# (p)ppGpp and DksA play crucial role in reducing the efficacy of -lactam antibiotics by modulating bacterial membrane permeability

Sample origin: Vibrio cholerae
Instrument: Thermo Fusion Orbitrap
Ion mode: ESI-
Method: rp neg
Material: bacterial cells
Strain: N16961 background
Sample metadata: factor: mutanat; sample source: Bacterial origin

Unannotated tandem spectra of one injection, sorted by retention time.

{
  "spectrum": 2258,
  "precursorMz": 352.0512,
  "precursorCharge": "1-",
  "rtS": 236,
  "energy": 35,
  "mz": [61.988, 89.975, 99.904, 108.102, 112.940, 135.031, 150.042, 151.045, 215.276, 265.124, 267.073, 273.940, 284.088, 302.741, 349.690, 352.050],
  "intensity": [22, 5, 5, 4, 7, 100, 17, 6, 4, 5, 96, 5, 7, 5, 8, 8]
}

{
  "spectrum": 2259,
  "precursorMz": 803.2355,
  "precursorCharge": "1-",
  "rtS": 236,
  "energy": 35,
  "mz": [135.031, 267.073],
  "intensity": [26, 100]
}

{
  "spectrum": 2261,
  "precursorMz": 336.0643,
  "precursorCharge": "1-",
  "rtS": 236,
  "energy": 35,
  "mz": [61.091, 95.969, 135.031, 136.028, 136.034, 217.084, 233.880, 243.880, 261.891, 267.073, 268.077, 269.078],
  "intensity": [5, 4, 100, 11, 53, 4, 4, 6, 7, 32, 83, 6]
}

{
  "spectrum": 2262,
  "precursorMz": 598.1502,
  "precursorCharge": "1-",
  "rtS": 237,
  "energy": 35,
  "mz": [61.988, 90.915, 95.903, 135.031, 136.028, 136.034, 149.984, 149.991, 150.005, 150.011, 150.019, 150.042, 151.039, 151.045, 171.997, 267.073, 268.077, 269.078, 282.084, 283.088, 284.089, 330.069],
  "intensity": [100, 2, 2, 23, 3, 5, 3, 4, 4, 3, 3, 29, 4, 9, 2, 50, 27, 22, 31, 21, 15, 5]
}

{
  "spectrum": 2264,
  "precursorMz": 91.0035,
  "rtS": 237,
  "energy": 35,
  "mz": [51.576, 57.983],
  "intensity": [77, 100]
}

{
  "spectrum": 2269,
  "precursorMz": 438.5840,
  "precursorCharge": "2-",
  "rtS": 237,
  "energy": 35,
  "mz": [78.959, 88.040, 89.024, 96.969, 101.024, 102.056, 111.020, 124.040, 128.035, 129.103, 142.050, 146.045, 158.925, 160.061, 176.936, 199.072, 211.001, 245.114, 272.957, 289.104, 290.967, 305.018, 316.549, 323.028, 324.033, 343.993, 345.130, 384.984, 385.986, 402.995, 403.998, 430.182, 438.584, 474.172, 475.176, 798.210],
  "intensity": [100, 6, 6, 26, 3, 8, 28, 4, 63, 4, 8, 8, 50, 21, 9, 4, 4, 4, 19, 19, 4, 15, 7, 30, 4, 6, 17, 20, 3, 69, 7, 3, 51, 16, 4, 4]
}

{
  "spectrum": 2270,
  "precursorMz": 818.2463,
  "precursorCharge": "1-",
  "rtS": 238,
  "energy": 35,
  "mz": [135.031, 150.042, 267.073, 282.084],
  "intensity": [25, 25, 100, 54]
}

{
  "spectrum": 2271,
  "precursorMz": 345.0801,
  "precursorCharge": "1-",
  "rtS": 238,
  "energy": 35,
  "mz": [61.988],
  "intensity": [100]
}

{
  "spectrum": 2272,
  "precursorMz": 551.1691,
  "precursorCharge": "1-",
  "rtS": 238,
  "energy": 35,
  "mz": [133.015, 134.019, 135.031, 136.028, 136.034, 150.042, 151.039, 151.045, 191.918, 236.774, 267.073, 268.077, 269.078, 282.084, 283.088, 284.970, 304.786, 421.102, 542.589],
  "intensity": [3, 2, 62, 4, 15, 73, 5, 13, 2, 2, 100, 61, 3, 58, 39, 2, 3, 3, 2]
}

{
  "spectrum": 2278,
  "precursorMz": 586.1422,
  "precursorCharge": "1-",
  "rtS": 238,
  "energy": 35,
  "mz": [135.031, 150.042, 267.073, 282.084, 283.088, 303.051, 318.061],
  "intensity": [5, 35, 21, 100, 2, 2, 17]
}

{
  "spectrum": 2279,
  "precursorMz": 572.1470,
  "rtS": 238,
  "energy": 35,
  "mz": [78.029, 78.958, 111.019, 128.035, 133.015, 135.031, 135.066, 136.825, 149.980, 149.986, 150.000, 150.042, 158.069, 158.925, 211.033, 267.073, 268.077, 282.084, 304.065, 402.994, 439.085, 440.103, 572.146],
  "intensity": [3, 9, 4, 5, 4, 64, 3, 3, 3, 3, 3, 56, 3, 6, 3, 100, 5, 52, 6, 7, 5, 5, 54]
}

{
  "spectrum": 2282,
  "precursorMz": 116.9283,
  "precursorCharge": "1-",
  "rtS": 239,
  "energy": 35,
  "mz": [59.013, 73.029, 82.897, 99.925, 116.928],
  "intensity": [5, 12, 3, 100, 77]
}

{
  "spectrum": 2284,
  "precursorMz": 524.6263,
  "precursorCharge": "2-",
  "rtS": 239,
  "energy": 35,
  "mz": [78.959, 80.504, 83.821, 96.969, 111.020, 116.510, 127.087, 128.035, 128.071, 148.945, 158.925, 171.077, 176.935, 189.088, 201.429, 256.130, 272.957, 300.120, 305.017, 307.139, 323.028, 343.995, 384.984, 402.995, 403.997, 443.177, 461.190, 475.017, 515.622, 516.122, 524.626, 618.713, 628.248, 646.258, 647.262, 860.167],
  "intensity": [53, 2, 2, 8, 14, 2, 3, 23, 7, 3, 31, 9, 5, 46, 3, 4, 21, 17, 9, 3, 10, 4, 17, 51, 5, 3, 7, 3, 17, 6, 100, 3, 5, 19, 7, 4]
}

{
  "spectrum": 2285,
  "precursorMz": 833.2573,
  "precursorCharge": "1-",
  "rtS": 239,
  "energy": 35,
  "mz": [59.054, 68.086, 69.016, 111.056, 113.147, 149.887, 150.041, 262.915, 267.073, 282.084, 357.958, 408.436, 478.502, 500.039, 558.807, 618.067, 708.240],
  "intensity": [8, 8, 9, 9, 9, 10, 47, 10, 19, 100, 9, 8, 8, 9, 10, 10, 9]
}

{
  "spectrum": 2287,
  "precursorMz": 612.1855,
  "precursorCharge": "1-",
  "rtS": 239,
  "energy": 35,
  "mz": [61.988, 68.988, 133.015, 150.042, 151.039, 151.045, 162.169, 180.801, 262.814, 282.084, 283.088, 292.323],
  "intensity": [12, 3, 5, 75, 4, 16, 4, 4, 4, 100, 65, 4]
}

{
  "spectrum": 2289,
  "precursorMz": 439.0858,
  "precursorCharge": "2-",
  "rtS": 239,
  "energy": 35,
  "mz": [78.959, 88.040, 89.024, 96.969, 102.056, 111.020, 124.040, 128.035, 129.038, 142.050, 146.045, 158.925, 160.061, 173.554, 174.980, 176.936, 199.072, 211.001, 245.114, 272.957, 289.104, 290.968, 305.018, 316.549, 323.028, 324.032, 343.994, 345.131, 346.133, 384.983, 402.995, 403.998, 405.000, 439.086, 474.174, 475.176],
  "intensity": [100, 5, 5, 21, 8, 25, 4, 54, 5, 5, 6, 51, 15, 4, 3, 6, 5, 3, 5, 22, 15, 3, 7, 8, 28, 5, 4, 11, 4, 16, 52, 8, 3, 18, 13, 5]
}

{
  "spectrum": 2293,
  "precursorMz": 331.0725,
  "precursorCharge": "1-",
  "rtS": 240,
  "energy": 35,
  "mz": [61.988, 116.098, 162.036, 218.789],
  "intensity": [100, 16, 16, 18]
}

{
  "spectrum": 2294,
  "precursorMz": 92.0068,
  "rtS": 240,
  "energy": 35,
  "mz": [51.498, 57.209, 67.661, 75.621],
  "intensity": [81, 82, 100, 89]
}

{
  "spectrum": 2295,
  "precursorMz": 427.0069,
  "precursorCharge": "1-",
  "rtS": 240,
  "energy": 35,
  "mz": [79.877, 120.099, 131.023, 149.033, 150.042, 205.976, 221.972, 262.975, 271.747, 316.986, 319.002, 329.899, 334.994, 338.019, 382.010],
  "intensity": [45, 50, 45, 61, 75, 88, 100, 53, 57, 47, 45, 46, 58, 52, 67]
}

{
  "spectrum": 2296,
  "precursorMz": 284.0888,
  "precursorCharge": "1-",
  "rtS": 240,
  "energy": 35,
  "mz": [70.074, 74.909, 85.019, 93.888, 99.007, 133.015, 149.985, 149.998, 150.042, 151.045, 169.797, 221.842, 282.131],
  "intensity": [18, 18, 23, 18, 20, 32, 27, 33, 100, 35, 22, 29, 20]
}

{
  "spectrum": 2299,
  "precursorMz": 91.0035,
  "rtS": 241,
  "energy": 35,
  "mz": [69.260, 72.245, 85.748, 85.834],
  "intensity": [82, 100, 73, 77]
}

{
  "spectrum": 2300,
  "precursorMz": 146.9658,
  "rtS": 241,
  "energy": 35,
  "mz": [61.988],
  "intensity": [100]
}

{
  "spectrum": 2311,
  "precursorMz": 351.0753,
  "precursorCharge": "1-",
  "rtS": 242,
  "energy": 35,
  "mz": [61.988, 69.952, 150.042, 151.045, 216.237, 282.084, 283.088],
  "intensity": [90, 42, 100, 78, 39, 44, 68]
}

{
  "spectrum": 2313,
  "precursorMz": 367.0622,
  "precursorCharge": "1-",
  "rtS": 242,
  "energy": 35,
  "mz": [84.081, 149.972, 149.984, 149.997, 150.009, 150.042, 222.041, 230.808, 282.083],
  "intensity": [41, 47, 46, 64, 48, 100, 45, 46, 69]
}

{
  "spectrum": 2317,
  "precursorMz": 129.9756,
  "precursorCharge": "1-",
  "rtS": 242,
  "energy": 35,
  "mz": [61.988],
  "intensity": [100]
}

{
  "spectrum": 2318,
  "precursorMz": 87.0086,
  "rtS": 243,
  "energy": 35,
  "mz": [57.994, 63.970, 65.927, 71.023, 87.008],
  "intensity": [86, 100, 75, 73, 100]
}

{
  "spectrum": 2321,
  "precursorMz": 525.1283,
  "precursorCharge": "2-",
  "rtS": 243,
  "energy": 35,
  "mz": [54.622, 60.789, 71.004, 78.959, 88.791, 96.969, 111.019, 111.045, 128.035, 128.071, 158.925, 171.077, 173.544, 176.935, 189.088, 263.039, 272.957, 290.967, 300.120, 305.018, 323.028, 351.025, 384.985, 402.995, 403.997, 407.085, 461.189, 515.622, 516.123, 525.128, 628.247, 646.257, 647.261, 708.879, 935.150, 942.705],
  "intensity": [6, 6, 6, 84, 7, 19, 20, 7, 40, 17, 48, 12, 21, 11, 91, 7, 37, 7, 30, 10, 21, 6, 37, 100, 8, 6, 9, 29, 15, 71, 12, 30, 10, 7, 7, 8]
}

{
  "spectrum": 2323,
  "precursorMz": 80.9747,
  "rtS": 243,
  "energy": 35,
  "mz": [54.851, 63.143, 64.050, 71.103, 74.330],
  "intensity": [98, 94, 96, 99, 100]
}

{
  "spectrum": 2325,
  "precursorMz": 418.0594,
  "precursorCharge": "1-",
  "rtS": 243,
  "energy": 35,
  "mz": [76.108, 89.070, 92.957, 193.067, 282.085, 306.077, 340.804],
  "intensity": [41, 39, 41, 42, 48, 100, 46]
}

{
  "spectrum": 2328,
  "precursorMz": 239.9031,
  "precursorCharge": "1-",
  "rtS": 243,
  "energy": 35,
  "mz": [103.038, 104.902, 185.126, 203.129, 231.772],
  "intensity": [100, 91, 87, 92, 93]
}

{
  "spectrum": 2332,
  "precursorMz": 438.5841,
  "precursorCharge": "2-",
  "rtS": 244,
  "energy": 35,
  "mz": [78.959, 88.040, 89.024, 96.969, 100.040, 102.055, 111.020, 119.034, 124.040, 128.035, 129.038, 142.050, 146.046, 158.925, 160.061, 176.935, 199.072, 211.001, 245.114, 272.957, 289.104, 290.967, 305.018, 316.549, 323.028, 343.994, 345.130, 374.062, 384.984, 402.964, 402.994, 403.997, 438.583, 474.173, 475.176, 798.202],
  "intensity": [100, 4, 5, 20, 3, 6, 24, 3, 3, 55, 4, 5, 10, 44, 17, 7, 4, 3, 6, 17, 18, 3, 9, 4, 30, 3, 12, 3, 17, 3, 67, 9, 52, 16, 6, 3]
}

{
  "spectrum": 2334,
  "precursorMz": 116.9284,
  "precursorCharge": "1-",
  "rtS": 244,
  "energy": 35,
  "mz": [68.990, 73.029, 99.925, 116.928],
  "intensity": [3, 14, 100, 72]
}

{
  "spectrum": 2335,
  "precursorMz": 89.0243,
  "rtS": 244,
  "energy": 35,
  "mz": [53.667, 57.983, 61.131, 65.659, 66.156, 68.050, 76.792, 76.840, 77.137, 78.370, 80.121, 80.225, 87.397, 89.024],
  "intensity": [15, 16, 15, 17, 18, 16, 17, 14, 18, 17, 16, 18, 16, 100]
}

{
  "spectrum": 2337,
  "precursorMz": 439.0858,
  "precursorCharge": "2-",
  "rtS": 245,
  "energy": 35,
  "mz": [78.959, 88.040, 89.024, 96.969, 102.056, 111.020, 119.034, 124.040, 128.035, 129.103, 142.050, 145.931, 146.045, 158.925, 160.061, 166.910, 173.533, 173.558, 176.936, 211.001, 235.926, 245.114, 272.957, 274.092, 289.103, 305.017, 316.549, 323.028, 324.031, 343.994, 345.130, 384.984, 402.995, 403.998, 439.085, 474.173],
  "intensity": [100, 6, 3, 21, 6, 23, 4, 4, 48, 3, 5, 4, 6, 46, 12, 3, 5, 10, 10, 4, 4, 7, 17, 4, 16, 9, 4, 19, 3, 4, 12, 17, 51, 10, 18, 11]
}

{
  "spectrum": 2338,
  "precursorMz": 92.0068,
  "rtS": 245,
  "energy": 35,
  "mz": [60.286, 61.578, 63.222, 75.075],
  "intensity": [82, 93, 100, 85]
}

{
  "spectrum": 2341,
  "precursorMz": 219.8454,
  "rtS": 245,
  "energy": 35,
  "mz": [122.107, 129.867, 159.197, 219.844],
  "intensity": [69, 100, 58, 90]
}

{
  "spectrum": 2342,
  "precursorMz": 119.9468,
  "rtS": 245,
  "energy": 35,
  "mz": [55.374, 61.564, 61.988, 67.399, 69.643, 69.933, 105.069],
  "intensity": [9, 9, 100, 10, 9, 9, 8]
}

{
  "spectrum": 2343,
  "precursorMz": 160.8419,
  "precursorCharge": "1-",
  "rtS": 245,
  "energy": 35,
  "mz": [74.974, 75.904, 101.856, 160.841],
  "intensity": [25, 32, 32, 100]
}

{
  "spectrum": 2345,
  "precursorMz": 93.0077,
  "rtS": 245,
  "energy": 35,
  "mz": [57.450, 57.587, 65.500, 66.122, 87.190],
  "intensity": [91, 92, 100, 91, 95]
}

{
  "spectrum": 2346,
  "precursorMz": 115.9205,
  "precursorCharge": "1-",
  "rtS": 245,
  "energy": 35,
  "mz": [61.043, 72.045, 97.974, 107.879, 115.920],
  "intensity": [73, 96, 87, 85, 100]
}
